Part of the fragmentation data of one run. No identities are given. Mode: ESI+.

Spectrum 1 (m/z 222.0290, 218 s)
strong (>30%): 222.0290 162.9556
weak (<5%): 178.1230 119.0488

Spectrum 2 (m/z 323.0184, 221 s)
strong (>30%): 305.1643 225.0191
medium (5-30%): 306.1675 294.3628 287.2211 278.8865 277.1784 263.2216 260.8563 243.2279 222.1124 212.9258 210.8858 208.9878 208.2070 193.9747 185.1771 166.0403

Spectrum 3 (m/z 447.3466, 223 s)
strong (>30%): 431.1334 430.1750 324.0286 307.2222 289.2058 141.1459
medium (5-30%): 437.9781 429.2137 384.9619 359.2239 343.1756 332.0222 318.1032 287.8728 261.9719 149.0466
weak (<5%): 439.1957 308.2361

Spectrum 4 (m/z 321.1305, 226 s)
strong (>30%): 303.1927 210.8961
medium (5-30%): 312.2349 304.1393 291.1175 289.1097 285.2554 277.1275 275.2218 259.2797 249.0919 230.1159 222.9751 219.0047 208.9385 191.9214 189.1028 99.0048

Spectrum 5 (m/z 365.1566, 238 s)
strong (>30%): 347.0614 174.0720
medium (5-30%): 355.8859 348.1045 333.2093 330.1829 329.2452 321.0311 320.2086 304.9503 288.1367 263.1365 232.1468 219.0825 200.0543
weak (<5%): 277.1565 264.0625 245.0111

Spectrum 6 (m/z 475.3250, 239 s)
strong (>30%): 475.3242 458.3046
medium (5-30%): 466.5489 457.2001 401.2515 387.1727 343.2431
weak (<5%): 459.3781 440.1879 431.2932 415.2592 413.3914 397.7992 385.1895 360.1276 328.2857 327.1364 272.1583

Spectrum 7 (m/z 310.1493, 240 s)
strong (>30%): 293.1039 292.1318
medium (5-30%): 275.1675 274.2331 266.9932 265.1136 247.1515 233.1486 223.1315
weak (<5%): 278.0931 263.1682 257.1976 251.1536 222.1253 209.1084 181.0647 174.1071 159.1676

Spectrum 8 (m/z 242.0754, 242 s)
strong (>30%): 224.0328
medium (5-30%): 225.0097 223.0569 207.0101 197.0389
weak (<5%): 178.9823

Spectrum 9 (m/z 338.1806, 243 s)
strong (>30%): 320.0406 293.0411 275.0602 251.0208
medium (5-30%): 321.1316 306.2025 302.1833 233.0983 220.9899
weak (<5%): 303.0411 301.1582 251.8004 239.1963 223.1213 211.2495 206.1389 185.1034 176.0243

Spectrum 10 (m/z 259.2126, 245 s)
strong (>30%): 241.1145
medium (5-30%): 242.0813 227.0953 217.1966 214.1252 213.1824 203.1887 201.2147 199.9907 199.0878 197.1056 187.0437 185.0816 169.1147 145.0670 132.9654 115.1401 59.0508

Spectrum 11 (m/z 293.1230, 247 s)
strong (>30%): 275.1103 193.1654 137.0100
medium (5-30%): 276.1626 265.0867 257.2360 250.1772 249.1318 234.2789 232.9897 222.1043 202.1320 181.1623 123.1527
weak (<5%): 264.2297 258.1966 229.9345 137.9527

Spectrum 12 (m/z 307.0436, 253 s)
strong (>30%): 289.1646 174.9362
medium (5-30%): 290.1717 275.1983 272.1409 250.1592 224.1612
weak (<5%): 288.3038 273.1104 271.0339 265.1252 264.2176 262.9580 245.2180 199.1584 183.1918 173.9082 153.0844

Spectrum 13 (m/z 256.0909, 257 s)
strong (>30%): 238.0268
medium (5-30%): 237.0332 225.0157 211.0258 206.9485 196.9767 195.0745
weak (<5%): 239.1047 224.0694 220.1170 219.0601 210.0854 206.0717 196.1072 182.0464 181.0506 179.0418 111.0372

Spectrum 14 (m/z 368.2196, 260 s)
strong (>30%): 350.2764 350.2281 345.0432 333.2526 307.1102 254.1357 229.1325 224.1248 199.9907 194.1157 191.0403
medium (5-30%): 332.2692 291.0573 276.9944 210.1110 202.0523 200.0366 186.0924

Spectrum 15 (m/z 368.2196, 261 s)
strong (>30%): 351.1359 350.1218 323.1480
medium (5-30%): 336.0753 333.2876 332.2893 326.9918 324.1544 310.1877 305.2661 287.2412 238.1132 224.1855 209.1560 200.1665 194.1591
weak (<5%): 276.1645 239.2136

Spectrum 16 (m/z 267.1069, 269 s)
strong (>30%): 267.1062 249.0961 203.1176
medium (5-30%): 250.0803 249.1965 224.0651 206.0542 180.0387 175.0865 168.0387
weak (<5%): 232.0702 229.1330 223.0809 209.1645 184.0336 146.0599 98.9842

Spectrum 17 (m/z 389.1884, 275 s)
strong (>30%): 371.1374 331.1928 221.0043
medium (5-30%): 372.1552 356.9958 353.2397 344.2387 329.1774 326.1679 308.2975 306.2821 273.9834 273.0655 258.1463 241.9356 231.0872 214.0295 180.0213

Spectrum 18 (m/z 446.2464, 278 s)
strong (>30%): 429.9993 429.2207 428.1448 221.0746
medium (5-30%): 437.2355 411.3449 410.0956 402.1829 401.1872 392.9038 386.3092 308.0889 301.0836 294.2731 292.1948 289.2334 275.1763 172.0947

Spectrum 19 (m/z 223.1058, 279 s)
strong (>30%): 204.9835 176.9900
medium (5-30%): 195.1543 162.9626
weak (<5%): 205.9872 180.9420 179.1241 92.0849

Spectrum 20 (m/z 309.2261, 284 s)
strong (>30%): 292.1576 291.1018 175.1037 117.0384
medium (5-30%): 279.1348 251.1359 233.0966 193.0938 101.0965
weak (<5%): 294.8128 277.1619 273.1909 247.0706 221.2555 171.1923 115.0977

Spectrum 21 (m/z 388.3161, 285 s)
strong (>30%): 352.2463 242.0007
medium (5-30%): 370.1909 350.2296 236.9040 233.0836 221.1110 196.8683 191.0399 172.1867 109.9653

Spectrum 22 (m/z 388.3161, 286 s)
strong (>30%): 371.1814 370.1319 352.2005 330.2202 273.0452
medium (5-30%): 350.2162 343.1635 342.3664 335.2363 328.3555 325.2307 324.2441 307.3015 294.2284 287.0648 242.0351 233.0677 199.1536

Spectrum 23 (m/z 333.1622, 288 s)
strong (>30%): 315.1544 221.0786
medium (5-30%): 316.1441 297.1515 290.2814 288.2423 287.2429 273.1670 271.2494 269.1779 255.0439 251.1144 249.9853 203.9144 199.9722 177.0432 129.9504 125.0316

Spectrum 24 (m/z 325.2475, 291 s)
strong (>30%): 308.1108 307.1815 290.1406
medium (5-30%): 291.1513 273.1505 272.1393 255.1153
weak (<5%): 308.7508 262.1809 247.0952 237.0298

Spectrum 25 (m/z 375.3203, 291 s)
strong (>30%): 234.0874 233.0840 207.0142
medium (5-30%): 358.1765 292.0924 270.2403 242.0018 235.0805 221.1102 205.0606 204.0579 191.0398 184.8898 172.1528 172.1337 171.1491 144.9271
weak (<5%): 154.1232

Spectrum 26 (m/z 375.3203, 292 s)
strong (>30%): 357.1953 312.2766 294.2276 206.9388 172.0741
medium (5-30%): 358.1823 339.0942 329.9767 292.2138 270.1303 260.1293 257.2381 249.1298 235.1528 234.1584 233.0983 212.0783
weak (<5%): 358.9820

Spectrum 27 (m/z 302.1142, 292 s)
strong (>30%): 284.1647 221.1101 159.0816 127.9928 123.1158

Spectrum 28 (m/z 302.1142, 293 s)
strong (>30%): 285.1198 284.1784 257.0782
medium (5-30%): 285.9212 266.2485 260.0812 256.1474 252.1628 239.2302 229.1137 221.2524 217.1035 216.1156 202.1236 199.8732 172.0238 171.1477 111.0929

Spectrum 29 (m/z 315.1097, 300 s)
strong (>30%): 257.8894 229.9797 129.1468 128.1430
medium (5-30%): 267.0817 221.1060 163.0725 159.9888 148.8646 98.0034

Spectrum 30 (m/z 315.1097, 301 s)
strong (>30%): 298.0515 297.2426 238.9293 216.1622
medium (5-30%): 283.1641 279.1291 270.1255 269.2520 260.1655 259.1489 257.1364 251.2714 241.1860 232.1169 227.2174 215.0277 176.0103 129.1090

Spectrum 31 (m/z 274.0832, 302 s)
strong (>30%): 257.0734
medium (5-30%): 256.1180 255.1140 239.1356
weak (<5%): 229.2358 226.1757 215.1785 214.0698 117.0806

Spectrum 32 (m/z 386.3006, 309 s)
strong (>30%): 369.2139 368.3781 350.3052
medium (5-30%): 376.7884 354.2153 348.1737 341.9570 341.2215 328.3725 323.2788 310.1788 256.1909 253.1044 242.2148 206.2242 199.0773 189.1282 181.0223

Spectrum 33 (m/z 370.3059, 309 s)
strong (>30%): 328.0808 311.1845 214.0057 209.1529 149.1323
medium (5-30%): 360.9515 341.2624 287.7845 243.1815 242.0933 224.0837 200.9280 144.9279

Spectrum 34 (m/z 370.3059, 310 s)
strong (>30%): 353.2700 352.1537 325.1929
medium (5-30%): 338.2258 335.1823 328.2196 324.2491 323.2312 317.2284 312.2698 311.1923 307.1479 289.2035 242.1385 240.0873 239.1204 230.0486 224.1233

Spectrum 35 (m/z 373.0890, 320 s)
strong (>30%): 356.1996 355.1773 354.2755 290.1623
medium (5-30%): 357.0769 332.2417 328.2068 327.1063 313.1294 301.0977 297.0233 277.2529 265.9992 247.0662 233.1396 187.1691 185.0414 156.0962

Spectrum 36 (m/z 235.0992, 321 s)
strong (>30%): 217.1335 206.0461 189.1788 170.1681 152.1066
medium (5-30%): 218.1729 207.1526 204.1427 203.0846 199.2026 193.0327 191.1556 179.1055 175.1288 151.1346 140.0762 119.1401
weak (<5%): 125.1277

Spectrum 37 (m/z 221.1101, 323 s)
strong (>30%): 203.1393 179.1263 163.1372 161.1065
medium (5-30%): 204.2035 193.0669 189.1146 185.0921 177.2018 175.1962 165.1369 144.9724 109.0855 107.0545
weak (<5%): 180.1314 157.1943 120.0702 90.0863

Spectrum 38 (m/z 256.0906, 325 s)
strong (>30%): 239.1080 238.0409 225.1135
medium (5-30%): 237.0970 228.1585 227.1962 221.0954 220.1016 212.0907 206.9579 196.1770 183.2264 178.9496 111.1168
weak (<5%): 226.2629 182.1175 147.1331 140.0325

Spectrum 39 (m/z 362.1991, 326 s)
strong (>30%): 345.1887 279.0660
medium (5-30%): 344.2747 299.2313 205.9506
weak (<5%): 346.8710 330.3150 328.1367 327.2160 317.2912 308.2589 249.1709 232.2000 223.1629 216.0240 209.0805 170.0806 140.0836

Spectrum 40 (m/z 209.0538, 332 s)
strong (>30%): 181.0152 126.9949
medium (5-30%): 192.1078 191.0839 180.0683 165.0631
weak (<5%): 166.8887 163.1832 142.9563 140.9222 125.9695

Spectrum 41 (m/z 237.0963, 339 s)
strong (>30%): 219.1901 194.9724
medium (5-30%): 220.1281 208.0379 205.1540 199.1382 181.0574 179.2054 173.1612 165.1291
weak (<5%): 201.1878 193.2061 144.1323 143.0620 141.9145 131.0584 121.0670 96.0867

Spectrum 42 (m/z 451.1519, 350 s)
strong (>30%): 434.1916 433.2156
medium (5-30%): 419.3698 415.1059 407.3294 405.6950 395.1360 393.1243 388.3210 315.2638 224.0795 221.0988
weak (<5%): 442.4490 424.8971 374.3159 350.3487 279.0958 249.1728

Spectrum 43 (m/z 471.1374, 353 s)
strong (>30%): 426.2292 425.2779 247.9791 245.9362 223.9905
medium (5-30%): 454.2665 453.2463 452.3195 248.9625 247.0237
weak (<5%): 462.7946 462.1359 439.2823 427.0505 370.1506 336.1767 278.1555 225.0294

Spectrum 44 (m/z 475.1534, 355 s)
strong (>30%): 457.3278 431.2088 224.0482
medium (5-30%): 466.0678 458.3089 456.2087 443.2794 430.1206 415.3578 405.1766 351.4020 347.3935 330.9742 321.1072 317.3434 313.1942 304.2535 233.1252

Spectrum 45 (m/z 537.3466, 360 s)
strong (>30%): 416.0363 300.0620 299.0612 282.0517 281.0511 226.0802 224.0834 207.0567 149.0449
medium (5-30%): 537.3511 415.0354 345.9768 342.0171 225.0880 221.0814 209.0539 167.0555 150.0437

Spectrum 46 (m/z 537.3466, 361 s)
strong (>30%): 520.1262 296.2608 225.9911 224.0190
medium (5-30%): 519.1376 503.9991 479.3495 314.2360 312.2156 294.1735 281.9877 224.9742 206.9665
weak (<5%): 528.7848 482.1516 281.0212 278.2556 209.0475

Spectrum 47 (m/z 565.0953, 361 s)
strong (>30%): 342.0202 340.0245
medium (5-30%): 505.0762 394.0074
weak (<5%): 341.0272 206.0732

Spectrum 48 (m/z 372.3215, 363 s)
strong (>30%): 356.0365 355.1704 354.2231 334.1875 295.1804 260.1595 259.2416
medium (5-30%): 340.2374 336.3677 327.2377 314.0961 309.2787 296.2879 277.2657 242.1049 241.1797 147.0478 129.0548

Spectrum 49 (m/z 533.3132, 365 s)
strong (>30%): 224.0834 207.0568
medium (5-30%): 213.1387 179.0610 125.0153
weak (<5%): 531.4094 520.0170 499.1627 234.7291 226.0788 220.0173 167.8679 110.8607

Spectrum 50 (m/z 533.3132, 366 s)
strong (>30%): 292.1218 223.9837
medium (5-30%): 516.2307 515.1777 488.1405 310.1474 308.1714 226.0663 206.9954
weak (<5%): 503.2275 498.1589 326.9749 290.3072 274.1036 225.0563

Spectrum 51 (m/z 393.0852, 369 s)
strong (>30%): 336.9331
medium (5-30%): 375.1319 374.1964
weak (<5%): 376.1477

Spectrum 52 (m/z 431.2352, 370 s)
strong (>30%): 320.8581 318.8410
medium (5-30%): 413.1389 221.0198 208.9158
weak (<5%): 414.2178 342.9711 321.9533 320.0726 210.8996

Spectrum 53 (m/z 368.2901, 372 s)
strong (>30%): 350.2307 254.1362 224.1255 194.1151
medium (5-30%): 316.2333 315.2518 210.1093 191.0405 180.0993 166.0838 165.1118 111.0435 101.0596 97.8581 94.0262
weak (<5%): 144.0410

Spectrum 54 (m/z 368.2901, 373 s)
strong (>30%): 351.1755 350.2572 224.0942 194.1185
medium (5-30%): 336.2080 333.2621 332.2256 323.2222 310.0546 308.3583 305.2409 292.1438 282.1896 268.1546 254.1878 240.0186 210.1225 166.0455

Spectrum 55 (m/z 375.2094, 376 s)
strong (>30%): 358.2071 357.1967 311.2444 293.2334 221.0471
medium (5-30%): 339.3750 328.2933 310.2813 308.2542 292.2412 233.1692 227.1356 226.0950 210.1165 209.1130 206.9618 198.1710 185.1359

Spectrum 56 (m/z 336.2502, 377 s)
strong (>30%): 336.2481 318.2701
medium (5-30%): 319.2323 278.1220 252.0012 249.0984
weak (<5%): 317.6667 304.1806 299.9535 292.2302 291.2028 290.1865 288.1391 277.2049 260.1170 251.0463 250.0328 207.0782

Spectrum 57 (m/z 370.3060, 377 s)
strong (>30%): 334.2353
medium (5-30%): 328.0811 316.2238
weak (<5%): 353.2454 321.1191 278.9100 181.1328 156.1033

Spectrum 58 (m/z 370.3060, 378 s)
strong (>30%): 334.2585
medium (5-30%): 353.2136 352.2532 335.1765 328.1240 325.2421 317.2316 312.1571 294.3118
weak (<5%): 354.3302 307.2454 299.1965 282.0573 241.2163 187.1577 155.0320 136.9923

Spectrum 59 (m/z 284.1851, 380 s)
strong (>30%): 267.2234 266.0831 252.1689
medium (5-30%): 248.1216 239.2734 227.1972 223.0316 196.1077 195.1605 181.0637 125.9916 96.0889
weak (<5%): 224.1069 170.0171 163.1013

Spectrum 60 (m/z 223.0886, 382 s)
strong (>30%): 132.8500 128.9818 127.9930

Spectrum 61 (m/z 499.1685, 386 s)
strong (>30%): 262.0779 260.0811
medium (5-30%): 261.0868 106.8499
weak (<5%): 484.3666 303.0467 123.1666 119.8461

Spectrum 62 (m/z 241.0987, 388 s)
strong (>30%): 222.9934 222.0479
medium (5-30%): 209.9552 208.9950
weak (<5%): 180.9909 154.0633

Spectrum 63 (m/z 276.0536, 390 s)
strong (>30%): 259.2332 241.1831
medium (5-30%): 234.2066 217.1451 194.1156 179.9733 175.0723 164.2101 161.1375 159.1229 135.1062 125.0159
weak (<5%): 215.2071 198.0493 177.1384 176.1310 174.0807 165.0702

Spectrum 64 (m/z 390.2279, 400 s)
strong (>30%): 373.2859 307.0990
medium (5-30%): 372.1351 352.3163 263.3010 221.0621 206.0397 187.2327 185.2103
weak (<5%): 358.2284 345.1059 332.1434 251.2414 247.0975 170.0814 168.0779

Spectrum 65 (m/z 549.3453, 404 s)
strong (>30%): 502.0751 191.0397
medium (5-30%): 494.2254 382.0533 351.3197 264.2025 238.0910 184.8719 111.8444

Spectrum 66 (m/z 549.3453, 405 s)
strong (>30%): 549.3434 531.3546 240.1114 238.0237
medium (5-30%): 540.9523 532.1921 530.6658 529.5468 517.4149 513.4326 512.7846 505.3049 491.4717 468.3809 446.7357 362.9947 238.9031 191.0068

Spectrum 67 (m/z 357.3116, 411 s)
strong (>30%): 339.1014 312.1650 294.2117 222.0779 185.0388 172.0016 171.0666 158.1491
medium (5-30%): 340.1958 321.1059 304.1672 293.2773 292.1496 276.3268 245.1351 208.1043 168.0713 141.0844

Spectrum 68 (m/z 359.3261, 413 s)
strong (>30%): 342.2223 341.2015 311.2090 294.2051 211.0786 210.1103 185.0702
medium (5-30%): 324.2932 314.3421 312.2474 296.2039 293.1884 277.2121 193.0999 168.1649
weak (<5%): 330.9022 295.1348 276.3301

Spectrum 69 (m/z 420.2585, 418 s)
strong (>30%): 375.1400 215.0299
medium (5-30%): 411.8298 403.1306 402.2200 357.1574 343.1210 276.1966
weak (<5%): 401.2054 388.1770 384.2265 375.8564 362.2304 312.2465 294.1841 275.1447 143.0256

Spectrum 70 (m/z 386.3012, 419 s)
strong (>30%): 369.3704 368.2767 350.1587 341.2890 327.1168 323.2440 294.3113 276.1810
medium (5-30%): 354.2266 351.1505 348.3601 328.2060 326.2974 290.2386 275.2315 249.1479 247.0725 183.0906

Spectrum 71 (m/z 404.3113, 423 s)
strong (>30%): 387.1855 321.1738 294.2425 277.2159 220.0524 211.1311 206.0730 193.1232
medium (5-30%): 386.2047 359.2439 358.4328 210.1478 185.1641 185.1295 168.1369 168.1004 124.1362 99.0445

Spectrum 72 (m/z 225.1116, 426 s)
strong (>30%): 208.0081 153.0333 81.1047
medium (5-30%): 207.0846 189.1616 125.1223 109.0885 107.1183 99.0446 97.0249
weak (<5%): 197.1759 179.2316 169.1142 153.9384 135.1077 123.1401 111.1232 95.1247

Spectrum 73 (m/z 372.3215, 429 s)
strong (>30%): 354.2353 334.3352 327.1141 309.1947 260.1421
medium (5-30%): 356.0877 355.2388 340.2480 336.1770 326.3447 259.2366 242.0642 241.1112 221.2108 147.0826 129.0381
weak (<5%): 330.1161 293.3138

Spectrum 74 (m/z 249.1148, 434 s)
strong (>30%): 231.1234 221.0955 220.0522 161.1180
medium (5-30%): 232.0840 217.1689 208.1922 207.2362 206.1551 203.1410 191.0769 189.1782 176.0621 166.0980 151.1064 137.0877 127.1570 121.0659

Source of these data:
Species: Mus musculus
MS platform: LTQ Orbitrap Velos
Treatment: West Nile virus E218A mutant
Extract: MPLEx chloroform/methanol, lipid phase
Strain: C57BL/6J
Method: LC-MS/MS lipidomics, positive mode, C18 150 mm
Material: brain cortex
Time: 2 days
Project: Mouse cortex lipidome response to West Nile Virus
